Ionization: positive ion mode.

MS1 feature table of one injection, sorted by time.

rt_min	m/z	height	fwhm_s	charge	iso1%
4.86	351.005	6.8e1	5	-	-
4.86	413.008	6.8e1	3	-	-
4.86	733.065	5.1e1	3	-	-
4.87	363.059	1.3e2	5	-	-
4.87	512.190	1.2e2	4	1	30
4.87	527.161	1.2e2	3	-	-
4.87	1414.190	1.2e2	3	-	-
4.87	1073.121	1.2e2	4	-	-
4.87	987.167	9.8e1	3	1	61
4.87	1038.220	9.7e1	3	-	-
4.87	665.116	8.0e1	4	-	-
4.87	531.094	7.2e1	3	-	-
4.87	720.098	6.5e1	2	-	-
4.87	1019.193	6.1e1	3	-	-
4.87	663.102	5.7e1	4	-	-
4.87	391.056	4.9e1	5	-	-
4.87	601.044	4.5e1	4	1	59
4.87	589.103	4.4e1	4	-	-
4.87	1400.177	3.4e1	4	-	-
4.87	1420.208	3.3e1	3	-	-
4.88	719.085	1.3e2	3	-	-
4.88	1059.104	9.4e1	3	-	-
4.88	545.108	9.0e1	4	-	-
4.88	327.064	8.1e1	4	-	-
4.88	1413.179	7.7e1	3	-	-
4.88	663.093	6.9e1	3	-	-
4.88	503.102	6.3e1	3	-	-
4.88	331.112	5.5e1	3	-	-
4.88	696.133	4.6e1	3	-	-
4.88	176.044	4.6e1	4	-	-
4.88	664.106	4.2e1	4	-	-
4.88	357.072	3.6e1	3	-	-
4.88	1401.154	3.5e1	4	-	-
4.89	619.056	7.1e1	4	-	-
4.89	373.069	6.4e1	5	-	-
4.89	331.106	5.7e1	5	-	-
4.89	369.086	5.2e1	3	-	-
4.89	1089.110	4.2e1	2	-	-
4.89	499.060	3.9e1	4	-	-
4.89	1044.183	3.6e1	3	-	-
4.89	396.010	3.6e1	4	-	-
4.89	1072.114	3.3e1	4	-	-
4.90	257.101	5.4e1	5	-	-
4.90	147.045	4.5e1	5	-	-
4.90	229.974	7.8e1	8	-	-
4.91	450.185	1.3e2	4	-	-
4.91	457.095	1.2e2	3	-	-
4.91	464.203	9.3e1	3	-	-
4.91	469.165	6.1e1	3	-	-
4.91	179.071	5.6e1	4	-	-
4.92	102.012	4.2e1	7	-	-
4.93	251.180	5.4e1	6	-	-
4.94	561.141	8.0e1	3	1	29
4.96	363.061	1.4e2	3	-	-
4.96	1046.181	6.1e1	4	1	48
4.96	327.055	5.0e1	5	-	-
4.96	718.041	4.4e1	7	-	-
4.96	326.050	3.9e1	4	-	-
4.96	1128.023	3.9e1	3	-	-
4.96	704.125	3.9e1	4	-	-
4.96	386.134	3.8e1	3	-	-
4.96	339.064	1.3e2	8	-	-
4.96	719.075	1.1e2	4	-	-
4.96	342.075	5.9e1	4	-	-
4.96	529.014	5.4e1	4	-	-
4.96	355.065	3.8e1	4	-	-
4.97	372.120	8.3e1	5	-	-
4.97	396.999	7.5e1	6	-	-
4.97	393.991	7.4e1	4	-	-
5.00	217.102	3.5e1	3	-	-
5.06	111.985	3.2e1	11	-	-
5.08	182.189	8.2e1	5	-	-
5.11	207.138	4.1e1	3	-	-
5.11	154.988	4.0e1	7	-	-
5.12	559.185	6.4e1	5	-	-
5.12	612.097	4.6e1	4	1	60
5.15	102.015	5.3e1	15	-	-
5.18	158.002	1.1e2	24	-	-
5.19	437.052	1.2e2	4	-	-
5.19	384.138	1.2e2	4	1	27
5.19	518.009	8.3e1	3	-	-
5.19	238.092	6.9e1	5	-	-
5.19	408.097	4.8e1	4	-	-
5.19	124.112	4.6e1	4	-	-
5.19	204.086	4.2e1	4	-	-
5.20	384.143	1.1e2	4	-	-
5.20	188.109	7.9e1	5	-	-
5.24	472.148	3.4e1	4	-	-
5.29	154.990	3.9e1	11	-	-
5.31	102.013	4.9e1	28	-	-
5.40	465.081	8.6e1	4	-	-
5.40	541.171	3.1e1	3	-	-
5.41	559.142	5.8e1	5	-	-
5.42	1202.339	1.2e2	4	1	80
5.42	624.201	7.3e1	5	1	48
5.42	502.159	6.1e1	6	-	-
5.42	692.081	3.8e1	5	1	68
5.43	615.148	4.2e1	6	1	44
5.44	595.174	4.4e1	5	-	-
5.45	207.061	7.3e1	3	-	-
